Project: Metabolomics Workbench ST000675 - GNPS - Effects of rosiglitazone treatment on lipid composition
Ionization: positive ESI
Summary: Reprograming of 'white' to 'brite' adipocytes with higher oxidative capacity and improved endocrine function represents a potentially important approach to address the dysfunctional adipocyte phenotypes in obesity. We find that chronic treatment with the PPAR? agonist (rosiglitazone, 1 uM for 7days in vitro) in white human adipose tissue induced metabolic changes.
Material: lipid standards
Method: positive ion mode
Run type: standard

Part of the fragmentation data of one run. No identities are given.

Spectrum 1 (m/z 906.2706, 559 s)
Ion m/z | Height
207.033 | 12
221.084 | 31
266.997 | 11
281.051 | 44
295.109 | 12
341.019 | 64
355.070 | 121
429.090 | 183
503.115 | 14
906.261 | 1000

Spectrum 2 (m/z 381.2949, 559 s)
Ion m/z | Height
102.125 | 89
172.945 | 204
256.958 | 425
260.948 | 500
260.956 | 1000
261.922 | 286
280.098 | 444
321.064 | 317

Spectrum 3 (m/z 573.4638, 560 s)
Ion m/z | Height
59.062 | 129
59.068 | 171
253.987 | 43
573.470 | 1000

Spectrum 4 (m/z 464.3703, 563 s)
Ion m/z | Height
74.098 | 659
223.065 | 420
225.049 | 236
341.011 | 229
343.018 | 824
429.100 | 420
431.089 | 210
447.094 | 214
447.118 | 1000
464.366 | 874

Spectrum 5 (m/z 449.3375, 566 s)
Ion m/z | Height
59.063 | 618
389.165 | 150
407.186 | 153
449.337 | 1000

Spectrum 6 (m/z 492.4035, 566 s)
Ion m/z | Height
88.118 | 66
102.130 | 1000
251.042 | 171
363.160 | 58
363.173 | 225
383.053 | 48
411.097 | 99
419.235 | 65
475.296 | 277
492.408 | 595

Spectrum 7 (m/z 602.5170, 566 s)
Ion m/z | Height
88.114 | 849
602.522 | 1000

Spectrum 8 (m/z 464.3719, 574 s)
Ion m/z | Height
74.099 | 557
207.035 | 287
341.016 | 308
343.004 | 151
343.023 | 211
431.093 | 499
435.315 | 272
447.115 | 594
447.143 | 215
464.374 | 1000

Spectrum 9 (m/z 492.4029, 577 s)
Ion m/z | Height
102.128 | 1000
307.115 | 110
354.997 | 92
363.173 | 186
397.077 | 102
411.098 | 131
419.247 | 61
457.161 | 58
475.299 | 256
492.405 | 541

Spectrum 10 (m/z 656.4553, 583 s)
Ion m/z | Height
281.015 | 222
309.046 | 816
327.052 | 24
549.294 | 140
579.354 | 415
591.374 | 1000
621.409 | 248
621.427 | 66
639.418 | 67
656.457 | 578

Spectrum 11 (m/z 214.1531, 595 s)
Ion m/z | Height
54.941 | 44
69.964 | 284
112.967 | 138
113.952 | 587
130.977 | 46
154.976 | 311
154.984 | 50
172.990 | 1000
197.133 | 225
214.154 | 205

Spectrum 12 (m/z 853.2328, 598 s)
Ion m/z | Height
548.776 | 415
549.776 | 350
612.879 | 309
613.886 | 57
801.645 | 174
817.670 | 231
818.664 | 70
819.650 | 50
835.678 | 61
853.237 | 1000
